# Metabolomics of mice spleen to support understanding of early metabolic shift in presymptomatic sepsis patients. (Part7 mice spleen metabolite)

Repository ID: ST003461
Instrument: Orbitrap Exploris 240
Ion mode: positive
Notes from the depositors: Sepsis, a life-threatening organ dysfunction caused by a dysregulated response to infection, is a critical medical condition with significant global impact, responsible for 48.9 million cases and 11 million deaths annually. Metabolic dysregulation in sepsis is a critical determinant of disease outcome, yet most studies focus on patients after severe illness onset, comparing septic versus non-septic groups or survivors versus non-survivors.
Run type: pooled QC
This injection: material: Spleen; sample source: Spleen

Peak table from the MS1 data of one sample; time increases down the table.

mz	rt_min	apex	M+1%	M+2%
319.109	6.70	5.1e5	-	-
789.080	6.70	3.7e5	-	-
104.053	6.70	2.8e5	-	-
480.251	6.71	1.8e6	64	-
664.105	6.71	1.4e6	40	-
336.138	6.71	1.1e6	-	-
788.909	6.71	8.0e5	107	-
412.209	6.71	5.4e5	-	-
749.409	6.71	4.3e5	-	-
885.138	6.71	4.3e5	-	-
554.811	6.71	3.7e5	76	-
285.121	6.71	3.6e5	-	-
885.474	6.71	3.4e5	-	-
267.180	6.71	3.2e5	-	-
397.184	6.71	3.0e5	-	-
651.864	6.71	2.9e5	-	-
520.333	6.72	2.7e6	23	-
257.149	6.72	2.5e6	-	-
275.160	6.72	2.2e6	-	-
582.786	6.72	1.6e6	53	-
237.123	6.72	1.0e6	-	-
419.209	6.72	9.3e5	44	-
527.314	6.72	7.3e5	58	-
309.181	6.72	7.0e5	-	-
628.664	6.72	6.7e5	98	-
259.105	6.72	6.2e5	-	-
817.182	6.72	4.8e5	139	-
799.675	6.72	4.4e5	-	-
654.149	6.72	3.9e5	-	-
799.424	6.72	3.7e5	104	-
654.348	6.72	3.6e5	-	-
229.154	6.72	3.2e5	-	-
617.581	6.72	2.9e5	-	-
318.181	6.74	1.5e6	-	-
407.265	6.74	1.5e6	21	-
400.184	6.74	1.0e6	22	-
275.113	6.74	6.8e5	-	-
817.434	6.74	6.5e5	75	-
357.214	6.74	6.0e5	44	-
186.149	6.74	5.1e5	-	-
453.282	6.74	4.4e5	-	-
713.423	6.74	4.2e5	43	-
613.032	6.74	3.3e5	-	-
578.338	6.74	3.0e5	-	-
490.246	6.75	2.0e6	51	-
649.380	6.75	1.3e6	79	-
283.126	6.75	7.0e5	-	-
164.074	6.75	3.8e5	-	-
306.191	6.75	3.2e5	-	-
435.272	6.75	3.1e5	-	-
243.170	6.76	2.3e6	11	-
490.290	6.76	1.4e6	52	-
273.121	6.76	8.2e5	-	-
132.102	6.76	6.5e5	-	-
340.259	6.76	5.4e5	-	-
206.154	6.76	4.3e5	-	-
302.149	6.76	3.3e5	-	-
123.117	6.76	2.8e5	-	-
277.121	6.76	2.7e5	-	-
180.102	6.77	9.4e5	-	-
331.650	6.77	8.5e5	44	-
206.084	6.77	5.0e5	-	-
662.294	6.77	4.5e5	-	-
158.081	6.77	4.0e5	-	-
310.149	6.77	3.9e5	-	-
425.276	6.77	3.4e5	-	-
460.276	6.77	2.8e5	-	-
605.406	6.78	2.0e6	68	-
564.359	6.78	1.8e6	28	-
528.790	6.78	1.6e6	60	-
291.134	6.78	7.4e5	-	-
309.145	6.78	6.8e5	-	-
362.208	6.78	4.8e5	-	-
403.940	6.78	4.8e5	84	-
315.105	6.78	4.4e5	-	-
319.106	6.78	4.2e5	-	-
489.791	6.78	3.4e5	-	-
233.102	6.78	3.2e5	-	-
333.156	6.79	1.0e6	-	-
355.138	6.79	1.0e6	-	-
444.277	6.79	8.8e5	56	-
413.276	6.79	7.8e5	-	-
193.143	6.79	6.8e5	-	-
435.258	6.79	4.8e5	-	-
707.421	6.79	4.4e5	89	-
650.762	6.79	4.3e5	-	-
414.740	6.79	4.3e5	-	-
650.562	6.79	3.9e5	-	-
812.951	6.79	3.3e5	-	-
813.201	6.79	3.1e5	-	-
471.949	6.79	3.0e5	-	-
797.494	6.79	2.9e5	-	-
595.848	6.79	2.8e5	70	-
117.091	6.79	2.7e5	-	-
572.814	6.80	2.5e6	57	-
401.276	6.80	1.4e6	17	-
527.754	6.80	1.4e6	55	-
347.171	6.80	8.2e5	-	-
483.964	6.80	6.9e5	-	-
423.258	6.80	5.0e5	-	-
215.125	6.80	4.1e5	-	-
394.234	6.80	3.1e5	-	-
352.221	6.81	9.4e5	-	-
295.129	6.81	9.2e5	-	-
299.138	6.81	8.2e5	-	-
387.297	6.81	7.6e5	-	-
817.184	6.81	4.9e5	-	-
199.144	6.81	3.1e5	-	-
213.160	6.81	3.0e5	-	-
953.213	6.81	2.7e5	103	-
415.303	6.82	1.5e6	-	-
679.876	6.82	9.5e5	73	-
660.602	6.82	8.1e5	-	-
496.313	6.82	6.2e5	-	-
660.350	6.82	5.1e5	117	-
433.245	6.82	5.0e5	-	-
817.327	6.82	3.6e5	-	-
817.470	6.82	3.6e5	-	-
817.041	6.82	2.9e5	-	-
612.412	6.82	2.8e5	-	-
817.614	6.82	2.6e5	-	-
249.127	6.84	2.7e6	11	-
608.384	6.84	1.3e6	35	-
573.283	6.84	9.0e5	63	-
350.207	6.84	6.5e5	-	-
595.641	6.84	6.1e5	75	-
332.218	6.84	4.9e5	-	-
132.102	6.84	4.6e5	-	-
487.196	6.84	3.8e5	-	-
372.190	6.84	3.7e5	-	-
271.108	6.84	3.7e5	-	-
185.128	6.84	3.1e5	-	-
880.132	6.84	2.8e5	104	-
210.110	6.85	1.7e6	11	-
316.223	6.85	1.1e6	-	-
905.510	6.85	9.0e5	122	-
605.120	6.85	8.5e5	-	-
188.128	6.85	7.2e5	-	-
604.920	6.85	6.3e5	-	-
761.393	6.85	5.7e5	124	-
317.126	6.85	5.2e5	-	-
120.081	6.85	4.6e5	-	-
639.327	6.85	4.4e5	86	-
523.349	6.85	4.4e5	-	-
67.113	6.85	4.3e5	-	-
379.095	6.85	4.3e5	-	-
67.150	6.85	4.1e5	-	-
769.376	6.85	3.9e5	80	-
84.045	6.85	3.9e5	-	-
152.107	6.85	3.7e5	-	-
611.336	6.85	3.5e5	134	-
504.302	6.85	3.2e5	-	-
453.509	6.85	3.0e5	-	-
770.125	6.85	3.0e5	-	-
153.091	6.85	2.7e5	-	-
709.623	6.86	1.6e6	-	-
290.150	6.86	1.2e6	-	-
675.327	6.86	1.2e6	66	-
500.356	6.86	9.1e5	-	-
761.644	6.86	8.4e5	46	-
605.320	6.86	8.0e5	-	-
302.208	6.86	7.6e5	-	-
710.124	6.86	6.4e5	-	-
605.521	6.86	5.4e5	-	-
95.085	6.86	4.8e5	-	-
359.229	6.86	4.0e5	-	-
232.154	6.86	3.7e5	-	-
567.900	6.86	3.0e5	-	-
141.091	6.86	2.8e5	-	-
342.239	6.87	1.9e6	16	-
487.259	6.87	1.7e6	52	-
709.373	6.87	9.9e5	132	-
692.862	6.87	6.4e5	-	-
744.026	6.87	5.7e5	-	-
744.227	6.87	5.6e5	-	-
173.117	6.87	5.3e5	-	-
692.612	6.87	4.6e5	97	-
444.318	6.87	4.4e5	-	-
623.318	6.87	4.1e5	92	-
744.428	6.87	3.1e5	-	-
874.225	6.87	2.8e5	-	-
172.133	6.88	2.1e6	9	-
155.107	6.88	1.1e6	-	-
226.141	6.88	1.0e6	-	-
343.165	6.88	8.2e5	-	-
652.412	6.88	7.9e5	-	-
655.878	6.88	6.3e5	68	-
194.115	6.88	6.1e5	-	-
109.101	6.88	4.0e5	-	-
786.852	6.88	4.0e5	-	-
776.957	6.88	3.3e5	-	-
699.782	6.88	2.9e5	-	-
316.166	6.89	2.2e6	-	-
773.907	6.89	2.2e6	59	-
774.158	6.89	2.0e6	-	-
773.657	6.89	1.1e6	50	-
564.642	6.89	6.7e5	94	-
619.326	6.89	5.5e5	-	-
619.529	6.89	5.2e5	-	-
364.223	6.89	4.4e5	-	-
